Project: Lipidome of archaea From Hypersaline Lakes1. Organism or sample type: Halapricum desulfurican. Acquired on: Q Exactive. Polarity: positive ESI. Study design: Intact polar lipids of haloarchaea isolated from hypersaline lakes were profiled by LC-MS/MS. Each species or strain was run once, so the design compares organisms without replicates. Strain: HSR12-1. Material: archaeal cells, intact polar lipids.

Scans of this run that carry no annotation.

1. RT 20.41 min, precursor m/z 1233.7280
strong (>30%): 1153.7716
medium (5-30%): 837.7148 999.7686 1154.7737

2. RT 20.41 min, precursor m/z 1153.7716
strong (>30%): 1153.7716
medium (5-30%): 837.7153 999.7657
weak (<5%): 87.0772 140.1743 176.9930 184.9790 184.9938 185.0138 374.7982 501.1017 981.7560 1061.7311

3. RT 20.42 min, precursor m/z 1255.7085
strong (>30%): 1175.7540 1255.7098
medium (5-30%): 198.9754 999.7674 1176.7158
weak (<5%): 892.2881 981.7761

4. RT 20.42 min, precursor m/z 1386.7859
strong (>30%): 169.0266 187.0365 248.9924 393.0353 411.0451 573.0989
medium (5-30%): 109.0284 113.0000 127.0393 155.0105 184.9386 184.9560 184.9754 234.9779 267.0034 280.7933 359.2025 375.0248 444.9119 555.0880 783.6885
weak (<5%): 168.2185

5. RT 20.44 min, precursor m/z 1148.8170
strong (>30%): 173.0212 317.0633 479.1161
medium (5-30%): 98.9846 109.0288 155.0105 225.0148 243.0275 281.0429 299.0526
weak (<5%): 127.0392

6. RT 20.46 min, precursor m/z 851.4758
strong (>30%): 173.0213 317.0635
medium (5-30%): 98.9846 109.0289 127.0387 155.0100 184.7955 225.0156 243.0264 281.0426 299.0530 479.1164
weak (<5%): 184.7810

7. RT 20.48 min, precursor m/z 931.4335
strong (>30%): 98.9846 173.0212 317.0635 479.1169
medium (5-30%): 109.0288 155.0106 185.1384 225.0154 243.0266 299.0527 322.9855 397.0207
weak (<5%): 127.0397 281.0418

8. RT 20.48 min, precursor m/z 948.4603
strong (>30%): 173.0213 317.0632 479.1165
medium (5-30%): 98.9848 109.0290 155.0108 186.2358 225.0162 281.0419 299.0528 322.9828 397.0184 689.4209 851.4755
weak (<5%): 335.0759 421.7554 559.0745 806.6333

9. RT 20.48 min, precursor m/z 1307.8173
strong (>30%): 173.0211 317.0634 479.1166
medium (5-30%): 98.9846 109.0288 155.0107 225.0159 281.0411 299.0523 397.0208 559.0728 689.4202 851.4741
weak (<5%): 184.9846 185.0004 248.9927

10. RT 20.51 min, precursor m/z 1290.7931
strong (>30%): 173.0211 317.0633 479.1158
medium (5-30%): 98.9846 109.0287 155.0104 225.0160 243.0269 248.9926 263.0315 281.0426 299.0524 322.9835 397.0204 411.0464 559.0712 689.4230 851.4722
weak (<5%): 113.0002 127.0395 187.0371

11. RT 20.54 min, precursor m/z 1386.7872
strong (>30%): 187.0369 248.9926 393.0345 411.0450 573.0991
medium (5-30%): 109.0294 113.0001 155.0100 169.0267 184.9626 184.9799 230.9822 267.0033 316.1957 375.0232 442.9551 523.0259 711.8576 815.0456
weak (<5%): 139.1757

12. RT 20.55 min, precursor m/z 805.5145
strong (>30%): 805.5219
medium (5-30%): 162.9102 184.9018 184.9180 207.2294 443.4900 475.4219 553.4512 646.3400 711.8864

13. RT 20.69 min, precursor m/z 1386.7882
strong (>30%): 187.0365 248.9924 393.0351 411.0454 573.0993
medium (5-30%): 113.0002 155.0105 169.0262 228.0004 234.9762 267.0004 281.0426 375.0239 637.9113

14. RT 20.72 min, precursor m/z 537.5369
strong (>30%): 281.2950 282.2793 299.3055 537.5366

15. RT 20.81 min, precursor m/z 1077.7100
strong (>30%): 557.4027 719.4553 835.6992 997.7494
medium (5-30%): 836.6957

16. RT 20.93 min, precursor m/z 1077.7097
strong (>30%): 557.4034 719.4554 835.6996 997.7543
weak (<5%): 836.6921

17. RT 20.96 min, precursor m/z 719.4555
strong (>30%): 719.4531
medium (5-30%): 57.8497 70.2102 91.3125 106.2532 114.6464 185.5309 185.5479 246.6109 249.4150 563.5401 638.4372

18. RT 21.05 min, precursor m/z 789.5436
strong (>30%): 789.5413
medium (5-30%): 406.3298 575.4790 710.5511
weak (<5%): 60.9940 68.9322 83.0211 99.9831 117.8572 247.2040 464.4222 513.6692 554.7382 598.3881

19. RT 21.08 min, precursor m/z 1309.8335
strong (>30%): 98.9845 173.0214 317.0634 397.0203 479.1165
medium (5-30%): 109.0288 155.0109 185.9680 225.0158 281.0422 299.0532 322.9844 559.0720
weak (<5%): 127.0390 243.0282 442.3452 443.4255 638.1371 951.8037 1233.5310

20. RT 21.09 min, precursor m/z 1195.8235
strong (>30%): 98.9847 173.0209 317.0632
medium (5-30%): 109.0288 127.0388 155.0108 184.8689 184.8879 225.0161 243.0266 263.0311 281.0421 299.0529 479.1165
weak (<5%): 184.8545 197.0218 443.0970

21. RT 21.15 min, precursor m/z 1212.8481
strong (>30%): 173.0212 317.0634 479.1164
medium (5-30%): 98.9846 109.0289 127.0386 155.0100 186.0356 225.0161 243.0275 281.0426 299.0518
weak (<5%): 186.0533 335.0728

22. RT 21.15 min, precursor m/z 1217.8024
strong (>30%): 1217.8044
medium (5-30%): 901.7453 1063.7981
weak (<5%): 176.9929 184.8240 184.8385 184.8574 203.0407 501.0938 714.5040 1125.7399

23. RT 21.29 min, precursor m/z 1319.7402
strong (>30%): 1239.7866 1319.7400
medium (5-30%): 185.2280 1063.7959 1240.7699
weak (<5%): 198.9748 711.8403 732.9494 896.0910

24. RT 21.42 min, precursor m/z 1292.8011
strong (>30%): 98.9847 173.0211 317.0632 397.0215 479.1161
medium (5-30%): 109.0290 155.0111 187.0361 225.0160 243.0278 248.9921 281.0417 299.0530 322.9850 559.0721
weak (<5%): 127.0390 169.0257 480.1225 1038.3123 1198.5444

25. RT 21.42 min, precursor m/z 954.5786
strong (>30%): 320.9228 600.2271 954.5807
medium (5-30%): 71.0863 184.7834 184.8041 303.9191 321.9299 333.9303 335.9102 338.9324 372.7967 402.9971 407.1592 618.2366 622.8278 628.2406 704.2106
weak (<5%): 147.1560 175.9459 239.9370 397.4243 579.1078 817.9050

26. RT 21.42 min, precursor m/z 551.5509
strong (>30%): 282.2796 296.2948 299.3051 313.3215 551.5524
medium (5-30%): 95.0860 185.1288 185.1441 267.2790 268.2641 281.2939 285.2900 295.3102 309.3257 310.3107 327.3357
weak (<5%): 80.8931 106.0826 132.1147 185.1042 188.0054 238.9505 276.9419 424.8516 465.8985

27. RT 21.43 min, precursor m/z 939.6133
strong (>30%): 939.6154
medium (5-30%): 304.9498 322.9606
weak (<5%): 184.7890 196.9852 207.1680 266.9367 286.9441 385.3954 753.1934

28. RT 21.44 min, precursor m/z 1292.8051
strong (>30%): 98.9846 173.0208 317.0633 397.0190 479.1153
medium (5-30%): 109.0287 155.0107 169.0263 184.7951 184.8132 184.8316 187.0365 197.0350 225.0163 243.0253 248.9913 281.0417 299.0529 322.9842 517.7699 559.0757 732.1351
weak (<5%): 174.9758 245.0449 252.2487 258.1670

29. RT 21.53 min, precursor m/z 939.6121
strong (>30%): 939.6142
medium (5-30%): 304.9503 322.9606
weak (<5%): 248.9264 266.9355 286.9384 883.5832

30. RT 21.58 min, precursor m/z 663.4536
strong (>30%): 495.2668 551.3274 607.3908 663.4539
medium (5-30%): 184.8586 184.8769 439.2057
weak (<5%): 57.0709 79.0241 171.1919 400.8921

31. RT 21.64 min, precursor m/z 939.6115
strong (>30%): 939.6138
medium (5-30%): 304.9501 322.9603
weak (<5%): 185.0059 185.0216 248.9238 266.9357 286.9392 322.9943 613.2782

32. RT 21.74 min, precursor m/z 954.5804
strong (>30%): 303.9205 320.9222 954.5803
medium (5-30%): 71.0863 81.9026 136.8759 263.7158 302.9120 319.9160 321.9299 333.9288 335.9092 338.9333 487.8946 548.0079 600.2281 604.8129 618.2330 622.8251 628.2474

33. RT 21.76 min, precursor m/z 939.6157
strong (>30%): 939.6145
medium (5-30%): 304.9497 322.9614
weak (<5%): 70.8954 85.1117 113.1380 121.9864 185.8184 185.8328 196.9962 237.9857 248.9259 261.9110 266.9338 286.9405 304.9814 418.0658 424.7359 442.5249 658.9537 883.5974

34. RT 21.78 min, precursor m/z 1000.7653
strong (>30%): 1000.7724
medium (5-30%): 71.0865 85.1018 185.2176 185.2339 248.9937 303.9201 320.9218 600.2330 901.6649 954.5784
weak (<5%): 144.9276 162.0320 294.0071 321.9300 343.8587 430.1799 711.7776 773.2762 944.1264

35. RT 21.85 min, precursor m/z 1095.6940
strong (>30%): 691.6265 853.6863 1095.6907
medium (5-30%): 131.8782 135.0753 184.9674 184.9837 185.0554 601.7228 637.7227 655.6856 709.6301 793.6592 837.7051 933.6304 951.6387 1015.7363 1077.6681
weak (<5%): 102.0613

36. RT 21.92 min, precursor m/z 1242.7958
strong (>30%): 169.0262 187.0366 248.9925 393.0344 411.0454 573.0972
medium (5-30%): 109.0289 113.0003 155.0102 267.0029 281.0424 357.0140 375.0241
weak (<5%): 127.0396 234.9759 379.0183 511.0264 929.6097 961.1375

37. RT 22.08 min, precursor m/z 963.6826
strong (>30%): 169.0263 248.9925 621.3529
medium (5-30%): 71.0864 85.1019 113.0002 155.0105 234.9772 267.0031 435.3226 453.3344 585.3314 589.3265 603.3423
weak (<5%): 187.0371

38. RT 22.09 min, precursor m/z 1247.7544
strong (>30%): 1247.7566
medium (5-30%): 270.9751 433.0267 595.0772 837.7017 999.7508 1061.7081
weak (<5%): 164.1327 184.9425 184.9835 199.9379 430.2586 449.2274 452.5250 463.0240 710.5826

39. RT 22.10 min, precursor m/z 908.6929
strong (>30%): 98.9848 173.0212
medium (5-30%): 88.0726 110.1389 162.1208 185.1104 185.1252 357.9091 595.3578 640.0421 848.0461

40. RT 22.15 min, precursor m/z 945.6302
strong (>30%): 292.9565 945.6292
medium (5-30%): 169.0267 185.2400 248.9923 393.0309 411.0440 479.2860 777.6078 927.6053
weak (<5%): 139.9225 175.8107 185.2255 187.0369 198.9754 292.0693 371.9450 435.8528 650.0488 859.8900

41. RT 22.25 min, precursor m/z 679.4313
strong (>30%): 511.2434
medium (5-30%): 455.1809 567.3064 623.3676

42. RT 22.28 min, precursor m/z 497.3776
strong (>30%): 497.3790
medium (5-30%): 57.0709 152.9634 171.0805 185.2313 323.2863 325.2884 325.6555 345.2206 389.7258 437.9604
weak (<5%): 53.9684

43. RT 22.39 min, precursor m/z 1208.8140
strong (>30%): 173.0207 317.0637
medium (5-30%): 98.9846 109.0289 127.0382 155.0092 184.9524 184.9678 184.9863 225.0164 230.8155 260.7255 281.0411 299.0532 479.1153 602.1988 694.2991 711.8076 742.8947 838.0405

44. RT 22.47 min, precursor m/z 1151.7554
strong (>30%): 1151.7579
medium (5-30%): 185.1704 557.4051 719.4590 835.7009 873.4604 997.7558
weak (<5%): 176.9933 185.1538 305.2394 501.0992 627.4343 629.8882 637.9153 638.3668 781.4111 1115.9922

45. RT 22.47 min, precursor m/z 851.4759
strong (>30%): 173.0214 317.0633
medium (5-30%): 98.9847 109.0289 155.0109 225.0158 243.0266 263.0312 281.0426 299.0537 479.1159
weak (<5%): 400.7555 436.7520 589.6221 615.6969 637.4904

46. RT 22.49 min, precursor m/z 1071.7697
strong (>30%): 113.0001 257.0420
medium (5-30%): 85.1020 184.9070 373.3679 653.6819
weak (<5%): 127.1486 179.0103 228.2797 1025.4912

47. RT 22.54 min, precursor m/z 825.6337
strong (>30%): 269.0398 825.6345
medium (5-30%): 176.9922 547.3362
weak (<5%): 195.0041

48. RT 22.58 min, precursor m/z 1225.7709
strong (>30%): 187.0369 248.9927 393.0349 411.0461
medium (5-30%): 109.0288 110.8886 113.0001 121.9152 152.9095 155.0103 169.0258 172.2113 186.1409 234.9784 267.0038 375.0254 573.0961 585.3490 776.6275

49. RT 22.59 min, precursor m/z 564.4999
strong (>30%): 165.0549 281.2951 282.2792 299.3061 309.3274 310.3100 327.3374
medium (5-30%): 123.0449 183.0649 185.8363 185.8626 185.8784 221.1170 325.7164 435.3449 454.9086
weak (<5%): 74.9274

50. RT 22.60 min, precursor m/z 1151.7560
strong (>30%): 1151.7570
medium (5-30%): 557.4020 719.4554 835.6990 873.4583 997.7542
weak (<5%): 176.9936 185.1838 339.0476 501.0984 587.5510 781.4103 1059.7161

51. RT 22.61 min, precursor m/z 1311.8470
strong (>30%): 98.9846 173.0211 317.0633 397.0200 479.1160
medium (5-30%): 109.0290 155.0104 225.0163 243.0266 281.0432 299.0522 559.0720
weak (<5%): 184.8643 249.0685 322.9830
